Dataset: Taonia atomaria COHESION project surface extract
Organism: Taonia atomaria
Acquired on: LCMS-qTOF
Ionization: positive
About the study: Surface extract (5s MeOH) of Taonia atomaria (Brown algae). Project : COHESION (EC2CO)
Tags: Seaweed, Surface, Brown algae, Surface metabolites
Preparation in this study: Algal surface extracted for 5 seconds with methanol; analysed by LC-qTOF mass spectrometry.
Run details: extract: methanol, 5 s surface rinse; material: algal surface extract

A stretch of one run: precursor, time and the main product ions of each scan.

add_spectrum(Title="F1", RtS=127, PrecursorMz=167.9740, peaks={
    80.9448: 9,
    98.9554: 7,
    114.9708: 4,
    115.9699: 3,
    116.9662: 27,
    121.0283: 22,
    126.9510: 3,
    134.9768: 5,
    139.9821: 13,
    144.9612: 10,
    146.0295: 5,
    149.0233: 100,
    150.0268: 12,
    154.9696: 5,
    167.9769: 3
})

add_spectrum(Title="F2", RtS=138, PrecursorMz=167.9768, peaks={
    80.9451: 13,
    98.9561: 8,
    115.9699: 3,
    116.9659: 27,
    121.0281: 20,
    126.9509: 3,
    130.9814: 4,
    134.9766: 6,
    139.9820: 13,
    144.9610: 10,
    146.0303: 4,
    146.9612: 4,
    149.0234: 100,
    150.0267: 9,
    154.9693: 4,
    167.9766: 3
})

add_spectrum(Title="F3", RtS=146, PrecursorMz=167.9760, peaks={
    65.0387: 3,
    80.9452: 14,
    98.9559: 7,
    116.9663: 31,
    121.0286: 19,
    126.9513: 4,
    130.9820: 3,
    134.9772: 5,
    139.9821: 15,
    144.9613: 12,
    146.0304: 5,
    149.0233: 100,
    150.0264: 8,
    154.9691: 5,
    167.9770: 4
})

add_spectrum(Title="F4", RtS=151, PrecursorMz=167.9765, peaks={
    80.9452: 14,
    98.9557: 8,
    114.9704: 3,
    116.9662: 32,
    121.0286: 20,
    126.9614: 3,
    130.9814: 4,
    134.9763: 6,
    139.9821: 13,
    144.9613: 14,
    146.0294: 5,
    149.0234: 100,
    150.0267: 11,
    154.9689: 6
})

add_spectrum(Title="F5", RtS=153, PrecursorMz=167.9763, peaks={
    80.9451: 13,
    98.9559: 9,
    114.9714: 4,
    116.9666: 33,
    121.0284: 19,
    126.9509: 3,
    131.9536: 3,
    134.9771: 6,
    139.9824: 15,
    144.9618: 13,
    146.9607: 4,
    149.0237: 100,
    150.0265: 8,
    154.9703: 4,
    167.9775: 3
})

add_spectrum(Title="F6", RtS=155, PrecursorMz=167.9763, peaks={
    80.9453: 15,
    84.9598: 3,
    98.9561: 11,
    110.0087: 3,
    114.9718: 4,
    116.9666: 37,
    117.9665: 4,
    121.0284: 19,
    126.9505: 5,
    130.9825: 4,
    131.9531: 5,
    134.9771: 8,
    139.9825: 14,
    144.9613: 15,
    146.9607: 4,
    149.0237: 100,
    150.0268: 9,
    154.9698: 5,
    167.9777: 5
})

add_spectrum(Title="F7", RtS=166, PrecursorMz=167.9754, peaks={
    65.0384: 3,
    80.9453: 20,
    93.0332: 3,
    98.9557: 13,
    110.0093: 3,
    115.9703: 4,
    116.9661: 53,
    117.9663: 4,
    121.0284: 18,
    126.9505: 6,
    131.9541: 3,
    134.9771: 7,
    138.9899: 4,
    139.9822: 22,
    144.9611: 22,
    146.0303: 6,
    146.9618: 4,
    149.0235: 100,
    150.0269: 10,
    154.9695: 8,
    167.9770: 5
})

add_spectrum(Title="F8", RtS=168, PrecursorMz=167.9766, peaks={
    65.0381: 3,
    80.9452: 22,
    84.9597: 4,
    98.9560: 13,
    108.9397: 5,
    115.9698: 6,
    116.9661: 40,
    117.9667: 3,
    121.0285: 18,
    121.9709: 4,
    126.9509: 6,
    130.9816: 3,
    134.9767: 5,
    138.9876: 4,
    139.9821: 20,
    144.9609: 18,
    146.0294: 6,
    146.9613: 4,
    149.0232: 100,
    150.0263: 11,
    154.9682: 6,
    167.9772: 6
})

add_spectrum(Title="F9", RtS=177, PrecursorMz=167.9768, peaks={
    80.9450: 20,
    97.0070: 3,
    98.9560: 14,
    114.9716: 4,
    115.9707: 6,
    116.9664: 51,
    117.9659: 3,
    118.9641: 4,
    121.0285: 17,
    121.9720: 4,
    126.9506: 6,
    128.0201: 4,
    130.9824: 3,
    134.9771: 9,
    139.9828: 23,
    144.9614: 21,
    146.0307: 6,
    146.9611: 4,
    149.0234: 100,
    150.0269: 10,
    154.9698: 7,
    167.9778: 7
})

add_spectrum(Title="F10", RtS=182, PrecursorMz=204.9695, peaks={
    55.9344: 100,
    97.9693: 25,
    108.9580: 17,
    117.9364: 19,
    118.9423: 33,
    123.9450: 45,
    126.9689: 17,
    128.9503: 57,
    131.9740: 22,
    135.9464: 23,
    136.9532: 20,
    138.9906: 26,
    141.9572: 17,
    145.9299: 33,
    146.9604: 72,
    153.9560: 66,
    154.9638: 53,
    158.9765: 27,
    163.9405: 42,
    174.9849: 19,
    181.9504: 83,
    184.9699: 26
})

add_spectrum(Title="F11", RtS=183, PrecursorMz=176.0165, peaks={
    55.9341: 4,
    78.9972: 12,
    88.9814: 4,
    97.0077: 52,
    106.9922: 58,
    108.9590: 3,
    116.9765: 33,
    120.0244: 4,
    125.0028: 100,
    130.0081: 5,
    143.0129: 8,
    146.0294: 4,
    146.9615: 5,
    148.0189: 9,
    152.9976: 5
})

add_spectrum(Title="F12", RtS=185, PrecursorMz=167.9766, peaks={
    80.9452: 30,
    84.9597: 4,
    98.9557: 14,
    108.9399: 4,
    116.9662: 55,
    118.0349: 3,
    121.0285: 20,
    126.9508: 9,
    128.9510: 4,
    130.9819: 3,
    131.9531: 5,
    134.9773: 11,
    138.9893: 4,
    139.9823: 22,
    144.9615: 23,
    146.0301: 8,
    146.9606: 3,
    149.0237: 100,
    150.0272: 8,
    154.9697: 10,
    167.9769: 6
})

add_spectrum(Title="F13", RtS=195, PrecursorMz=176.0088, peaks={
    72.9867: 3,
    78.9972: 10,
    88.9817: 4,
    97.0076: 59,
    106.9923: 60,
    116.9766: 37,
    120.0243: 6,
    125.0027: 100,
    130.0079: 6,
    143.0128: 8,
    146.0294: 4,
    148.0187: 12,
    152.9968: 4
})

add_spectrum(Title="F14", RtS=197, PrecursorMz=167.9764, peaks={
    80.9451: 25,
    90.9035: 3,
    98.9562: 12,
    114.9705: 6,
    115.9698: 4,
    116.9664: 57,
    117.9663: 4,
    118.9626: 3,
    121.0288: 18,
    121.9716: 4,
    126.9510: 7,
    131.9535: 3,
    134.9765: 10,
    136.9458: 3,
    139.9823: 21,
    144.9614: 25,
    146.0300: 6,
    146.9608: 4,
    149.0234: 100,
    150.0269: 10,
    154.9703: 7,
    167.9772: 7
})

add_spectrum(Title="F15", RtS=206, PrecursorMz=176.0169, peaks={
    78.9971: 6,
    88.9820: 4,
    97.0080: 47,
    106.9920: 62,
    113.9634: 3,
    116.9764: 41,
    120.0234: 3,
    123.0135: 4,
    125.0027: 100,
    130.0083: 6,
    134.9857: 4,
    143.0136: 10,
    146.0302: 5,
    148.0183: 8,
    152.9989: 6
})

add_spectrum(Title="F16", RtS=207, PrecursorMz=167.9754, peaks={
    65.0383: 5,
    79.9493: 5,
    80.9453: 36,
    93.0339: 5,
    98.9559: 19,
    114.9716: 8,
    116.9666: 92,
    117.9669: 10,
    121.0293: 22,
    121.9714: 5,
    126.9506: 12,
    130.9823: 5,
    131.9543: 5,
    134.9775: 14,
    139.9823: 40,
    144.9615: 42,
    146.0300: 8,
    146.9615: 8,
    149.0237: 100,
    150.0275: 8,
    154.9692: 16,
    167.9772: 6
})

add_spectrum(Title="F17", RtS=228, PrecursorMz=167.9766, peaks={
    80.9453: 23,
    98.9560: 11,
    108.9405: 3,
    110.0090: 4,
    116.9664: 49,
    121.0285: 18,
    122.0196: 3,
    123.0140: 3,
    126.9510: 6,
    128.9511: 3,
    134.9775: 9,
    139.9823: 18,
    144.9617: 18,
    146.0309: 5,
    149.0237: 100,
    150.0276: 11,
    154.9695: 8,
    167.9781: 7
})

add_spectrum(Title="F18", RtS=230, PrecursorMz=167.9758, peaks={
    80.9452: 21,
    98.9560: 14,
    108.9403: 4,
    116.9665: 44,
    121.0286: 19,
    121.9708: 3,
    126.9510: 6,
    130.9823: 4,
    134.9772: 7,
    136.9463: 3,
    139.9827: 21,
    144.9610: 16,
    146.0300: 4,
    149.0236: 100,
    150.0268: 10,
    154.9700: 8,
    167.9776: 5
})

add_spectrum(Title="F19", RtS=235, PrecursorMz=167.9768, peaks={
    80.9451: 22,
    98.9558: 12,
    110.0086: 4,
    115.9699: 6,
    116.9662: 49,
    117.9657: 4,
    121.0282: 18,
    121.9723: 4,
    126.9509: 4,
    131.9536: 3,
    134.9768: 8,
    139.9820: 19,
    144.9610: 22,
    146.0298: 5,
    146.9606: 4,
    149.0233: 100,
    150.0267: 9,
    154.9703: 6,
    167.9775: 5
})

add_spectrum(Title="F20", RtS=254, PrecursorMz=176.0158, peaks={
    78.9970: 11,
    97.0082: 65,
    106.9921: 59,
    116.9767: 38,
    120.0244: 4,
    125.0030: 100,
    130.0082: 6,
    134.9870: 4,
    143.0147: 9,
    146.0302: 3,
    148.0195: 10,
    152.9980: 7,
    176.0145: 4
})

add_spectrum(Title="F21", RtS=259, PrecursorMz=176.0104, peaks={
    78.9972: 8,
    97.0078: 62,
    106.9920: 54,
    116.9763: 32,
    125.0026: 100,
    130.0078: 7,
    143.0130: 6,
    148.0185: 8,
    152.9977: 6
})

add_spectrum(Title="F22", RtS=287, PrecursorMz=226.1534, peaks={
    55.9342: 19,
    90.9478: 10,
    97.9680: 18,
    105.9353: 25,
    108.9587: 13,
    118.9428: 18,
    123.9455: 26,
    128.9505: 37,
    130.9825: 11,
    131.9749: 15,
    135.9458: 12,
    136.9535: 11,
    141.9577: 21,
    145.9298: 37,
    146.9612: 42,
    152.1190: 25,
    153.9565: 24,
    159.9689: 20,
    163.9400: 43,
    181.9514: 100,
    184.9694: 37,
    226.1560: 41
})

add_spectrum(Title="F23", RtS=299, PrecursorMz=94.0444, peaks={
    53.0387: 42,
    56.9654: 66,
    77.0384: 100
})

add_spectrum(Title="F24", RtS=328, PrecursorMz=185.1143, peaks={
    84.9596: 23,
    93.9885: 6,
    97.9695: 5,
    102.9946: 16,
    107.0070: 6,
    111.9996: 10,
    116.0138: 4,
    116.9707: 5,
    121.0055: 15,
    126.9680: 6,
    130.0099: 45,
    130.9825: 9,
    131.9829: 13,
    132.9787: 15,
    139.0153: 100,
    141.9781: 4,
    142.0195: 5,
    149.0238: 63,
    151.0241: 6,
    158.9773: 5,
    160.9741: 5,
    167.0354: 5
})

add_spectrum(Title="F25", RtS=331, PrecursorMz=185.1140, peaks={
    84.9601: 19,
    93.9892: 7,
    97.9695: 7,
    102.9943: 11,
    108.9579: 3,
    111.9998: 15,
    114.9693: 3,
    116.9684: 3,
    121.0048: 15,
    126.9694: 4,
    130.0103: 36,
    130.9823: 6,
    131.9813: 11,
    132.9790: 14,
    139.0158: 100,
    141.9777: 5,
    149.0236: 53,
    151.0263: 5,
    153.0263: 4,
    162.0073: 8,
    167.0341: 6
})

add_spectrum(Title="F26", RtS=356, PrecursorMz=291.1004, peaks={
    56.9642: 12,
    62.9821: 43,
    84.9593: 11,
    127.1238: 11,
    136.0427: 11,
    139.9817: 6,
    144.9981: 8,
    149.0242: 10,
    162.0103: 8,
    181.9970: 7,
    198.8849: 9,
    206.9982: 7,
    210.9976: 100,
    216.0248: 6,
    216.8967: 6,
    224.8966: 7,
    229.0101: 12,
    232.9787: 16,
    241.0030: 21,
    247.9731: 9,
    248.9667: 7,
    289.1641: 11
})

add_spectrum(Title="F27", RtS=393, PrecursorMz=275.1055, peaks={
    55.9349: 11,
    149.0238: 13,
    157.0624: 15,
    167.0278: 9,
    183.9130: 16,
    189.0067: 10,
    203.9381: 19,
    208.9570: 10,
    211.0172: 25,
    213.9234: 54,
    216.9992: 25,
    219.1214: 12,
    225.0248: 11,
    229.9370: 8,
    231.9341: 14,
    235.0088: 30,
    235.1314: 9,
    237.0073: 11,
    243.0342: 15,
    253.0197: 100,
    273.1053: 8,
    273.1688: 58
})

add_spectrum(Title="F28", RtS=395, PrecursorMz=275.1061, peaks={
    62.9823: 15,
    173.0096: 9,
    183.0506: 18,
    189.0034: 13,
    193.0076: 10,
    194.9404: 12,
    195.9131: 11,
    203.9408: 15,
    204.9997: 16,
    207.0139: 13,
    211.0184: 23,
    213.9233: 57,
    216.9966: 15,
    225.0227: 8,
    231.9326: 11,
    235.0102: 33,
    236.9988: 8,
    243.0349: 12,
    253.0190: 100,
    257.0044: 8,
    273.1035: 8,
    273.1682: 66
})

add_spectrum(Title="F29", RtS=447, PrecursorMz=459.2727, peaks={
    91.0543: 8,
    121.0134: 46,
    122.0148: 5,
    137.0086: 35,
    153.0036: 26,
    155.0198: 22,
    157.0614: 6,
    171.0149: 88,
    172.0153: 13,
    203.1261: 5,
    222.0655: 9,
    241.0025: 7,
    259.0134: 5,
    263.1283: 12,
    279.1234: 8,
    281.1385: 21,
    297.1344: 11,
    299.1500: 100,
    301.1480: 9,
    315.1448: 10,
    441.2627: 4,
    459.2754: 12
})

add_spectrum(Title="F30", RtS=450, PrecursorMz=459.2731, peaks={
    91.0545: 9,
    121.0137: 51,
    137.0085: 35,
    153.0038: 27,
    155.0190: 16,
    157.0612: 5,
    171.0141: 94,
    172.0134: 10,
    173.0108: 5,
    222.0646: 13,
    241.0030: 7,
    263.1286: 18,
    264.1308: 5,
    279.1232: 12,
    281.1388: 21,
    297.1336: 15,
    299.1495: 100,
    300.1516: 25,
    301.1505: 7,
    315.1444: 12,
    457.2778: 5,
    459.2758: 19
})

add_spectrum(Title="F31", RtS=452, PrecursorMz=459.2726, peaks={
    91.0545: 8,
    121.0136: 48,
    122.0140: 4,
    123.0101: 4,
    137.0085: 45,
    153.0034: 20,
    155.0194: 22,
    171.0143: 82,
    203.1262: 5,
    222.0648: 12,
    241.0028: 8,
    259.0119: 4,
    263.1286: 19,
    264.1306: 5,
    279.1234: 9,
    281.1391: 22,
    297.1338: 16,
    299.1496: 100,
    301.1479: 8,
    315.1441: 10,
    457.2778: 4,
    459.2769: 19
})

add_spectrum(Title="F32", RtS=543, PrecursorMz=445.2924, peaks={
    45.0343: 3,
    385.2725: 100,
    386.2749: 25,
    387.2796: 5,
    443.3360: 4,
    445.2932: 34
})

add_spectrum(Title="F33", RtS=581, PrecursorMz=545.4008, peaks={
    62.9821: 3,
    210.9980: 43,
    212.0013: 5,
    229.0082: 2,
    545.4029: 100
})

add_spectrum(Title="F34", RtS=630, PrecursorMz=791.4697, peaks={
    79.0533: 1,
    89.0606: 1,
    91.0541: 1,
    95.0859: 1,
    119.0858: 1,
    133.0861: 3,
    145.1023: 1,
    147.1167: 1,
    177.1131: 2,
    201.1642: 1,
    210.9977: 3,
    286.2272: 1,
    305.2115: 6,
    307.2172: 2,
    359.2567: 2,
    360.2617: 2,
    467.2684: 2,
    489.2466: 29,
    490.2477: 6,
    543.2937: 7,
    791.4719: 100
})

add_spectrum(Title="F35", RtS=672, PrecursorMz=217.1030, peaks={
    61.0111: 19,
    63.0266: 13,
    94.9324: 6,
    111.1161: 3,
    121.0891: 3,
    127.0134: 7,
    134.0578: 3,
    154.9540: 12,
    156.9500: 12,
    174.8403: 15,
    200.9980: 3,
    215.1237: 23,
    217.1044: 100
})

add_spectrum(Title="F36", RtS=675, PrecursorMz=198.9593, peaks={
    45.9873: 4,
    46.9945: 7,
    61.0108: 94,
    62.0185: 70,
    73.0282: 7,
    103.0208: 9,
    106.9491: 72,
    108.9472: 100,
    154.9526: 6,
    156.9510: 8,
    158.1543: 3,
    196.9638: 24,
    198.9609: 37
})

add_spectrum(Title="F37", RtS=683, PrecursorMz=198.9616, peaks={
    45.0340: 4,
    61.0108: 97,
    62.0185: 77,
    73.0285: 3,
    103.0212: 8,
    106.9491: 69,
    108.9471: 100,
    136.9406: 4,
    154.9528: 8,
    156.9502: 9,
    181.9380: 3,
    196.9626: 23,
    198.9607: 37
})

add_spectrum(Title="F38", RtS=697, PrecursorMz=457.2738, peaks={
    62.9819: 1,
    100.0764: 1,
    210.9968: 2,
    293.1686: 1,
    313.1627: 1,
    413.2701: 1,
    417.2931: 1,
    457.2771: 100
})

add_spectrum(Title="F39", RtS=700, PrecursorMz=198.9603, peaks={
    46.9954: 8,
    61.0107: 90,
    62.0185: 55,
    63.0062: 4,
    73.0288: 4,
    103.0216: 6,
    106.9492: 66,
    108.9471: 100,
    154.9527: 7,
    156.9503: 5,
    181.9396: 4,
    183.9383: 6,
    196.9628: 21,
    198.9611: 34
})

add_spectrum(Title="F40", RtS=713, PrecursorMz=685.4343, peaks={
    89.0596: 23,
    119.0521: 4,
    133.0860: 34,
    149.0451: 4,
    177.1116: 12,
    189.0156: 100,
    198.9584: 5,
    207.0259: 6,
    221.1375: 5,
    232.8629: 4,
    234.8616: 7,
    355.0704: 6,
    357.0673: 4,
    359.0298: 6,
    474.3783: 4,
    496.2684: 9,
    503.3093: 4,
    552.3329: 19,
    608.3968: 12,
    664.4634: 4,
    665.4598: 4,
    685.4382: 87
})

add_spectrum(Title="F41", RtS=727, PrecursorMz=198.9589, peaks={
    46.9951: 5,
    61.0107: 100,
    73.0285: 8,
    103.0214: 9,
    106.9491: 81,
    108.9470: 95,
    154.9513: 5,
    156.9498: 9,
    181.9394: 3,
    183.9361: 4,
    196.9630: 27,
    198.9607: 43
})

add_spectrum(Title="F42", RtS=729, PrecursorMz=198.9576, peaks={
    46.9960: 5,
    61.0107: 77,
    73.0283: 6,
    103.0209: 8,
    106.9490: 67,
    108.9469: 100,
    154.9525: 4,
    156.9501: 7,
    181.9395: 4,
    183.9377: 4,
    196.9629: 22,
    198.9607: 33
})

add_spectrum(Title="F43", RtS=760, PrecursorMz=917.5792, peaks={
    210.9984: 6,
    234.8615: 3,
    272.9724: 6,
    420.9882: 35,
    421.9905: 7,
    503.2496: 4,
    521.2581: 4,
    552.2713: 8,
    579.2605: 29,
    606.2495: 6,
    607.2551: 16,
    621.2704: 13,
    638.2758: 11,
    639.2812: 100,
    640.2841: 38,
    641.2919: 8,
    799.5506: 5,
    857.5591: 6,
    885.5547: 16,
    917.5803: 44
})

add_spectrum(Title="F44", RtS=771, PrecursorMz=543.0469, peaks={
    45.0338: 3,
    62.9817: 5,
    89.0600: 11,
    133.0859: 12,
    177.1124: 5,
    210.9977: 100,
    212.0009: 8
})

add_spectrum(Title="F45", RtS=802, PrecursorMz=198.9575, peaks={
    46.9953: 7,
    61.0107: 100,
    62.0186: 61,
    73.0280: 4,
    103.0214: 6,
    106.9490: 86,
    108.9469: 100,
    118.0450: 3,
    154.9531: 5,
    156.9503: 8,
    183.9378: 4,
    196.9629: 23,
    198.9609: 41
})

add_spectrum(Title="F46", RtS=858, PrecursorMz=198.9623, peaks={
    46.9950: 5,
    61.0108: 83,
    62.0186: 69,
    63.0064: 5,
    73.0286: 5,
    103.0212: 8,
    106.9491: 79,
    108.9470: 100,
    154.9523: 6,
    156.9500: 7,
    183.9379: 5,
    196.9632: 25,
    198.9610: 41
})

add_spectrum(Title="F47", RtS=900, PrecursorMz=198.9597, peaks={
    46.9950: 6,
    61.0109: 100,
    62.0186: 70,
    64.0146: 4,
    71.0493: 3,
    73.0282: 6,
    103.0218: 7,
    106.9493: 83,
    108.9471: 97,
    154.9520: 5,
    156.9504: 7,
    183.9383: 4,
    196.9629: 24,
    198.9607: 36
})

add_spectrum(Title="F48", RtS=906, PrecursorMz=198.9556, peaks={
    46.9955: 7,
    61.0107: 99,
    62.0186: 62,
    64.0142: 3,
    73.0280: 5,
    103.0215: 7,
    106.9492: 79,
    108.9470: 100,
    154.9531: 4,
    156.9509: 8,
    183.9384: 4,
    196.9637: 22
})

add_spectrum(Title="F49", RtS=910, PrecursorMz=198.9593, peaks={
    46.9952: 4,
    61.0108: 99,
    62.0187: 66,
    71.0488: 4,
    73.0287: 7,
    103.0215: 7,
    106.9491: 80,
    108.9470: 100,
    154.9523: 6,
    156.9512: 7,
    183.9370: 3,
    196.9629: 21,
    198.9609: 38
})

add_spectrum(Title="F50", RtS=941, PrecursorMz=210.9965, peaks={
    84.9597: 100,
    85.9632: 6,
    88.9526: 11,
    100.0245: 7,
    102.9703: 7,
    117.9594: 18,
    120.9809: 6,
    125.9861: 17,
    126.9597: 9,
    127.9547: 4,
    128.0191: 17,
    128.9510: 13,
    130.9589: 5,
    135.9700: 13,
    138.9910: 28,
    140.9508: 6,
    143.9966: 7,
    146.0296: 23,
    149.0235: 12,
    150.0265: 19,
    162.0074: 13,
    164.0401: 26
})

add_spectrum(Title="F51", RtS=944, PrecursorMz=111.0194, peaks={
    70.0401: 9,
    71.0605: 24,
    72.9373: 5,
    77.9992: 10,
    81.9372: 3,
    87.0043: 61,
    91.0009: 5,
    96.0098: 100,
    97.0101: 3,
    105.0152: 18,
    108.9587: 9
})

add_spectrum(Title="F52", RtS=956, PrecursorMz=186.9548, peaks={
    84.9597: 5,
    93.9888: 3,
    102.9948: 5,
    111.9996: 9,
    121.0283: 12,
    130.0102: 21,
    139.0155: 47,
    149.0235: 100,
    167.0339: 8
})

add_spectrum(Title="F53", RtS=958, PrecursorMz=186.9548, peaks={
    56.9648: 3,
    84.9597: 11,
    93.9892: 3,
    102.9943: 12,
    107.0076: 4,
    111.9998: 13,
    116.0134: 5,
    121.0281: 16,
    130.0101: 29,
    131.9744: 4,
    137.9872: 4,
    139.0155: 77,
    142.0202: 4,
    142.9669: 4,
    149.0235: 100,
    151.0258: 3,
    165.9824: 5,
    167.0338: 6
})

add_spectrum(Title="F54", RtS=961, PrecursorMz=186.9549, peaks={
    84.9597: 14,
    92.0265: 3,
    93.9891: 6,
    102.9943: 12,
    111.9995: 11,
    113.9642: 4,
    114.9702: 6,
    116.0130: 4,
    120.9808: 4,
    121.0281: 10,
    130.0099: 36,
    131.9738: 5,
    137.9873: 8,
    139.0153: 75,
    142.9663: 6,
    149.0233: 100,
    151.0249: 3,
    152.9745: 4,
    162.0080: 3,
    165.9819: 9,
    167.0336: 7
})
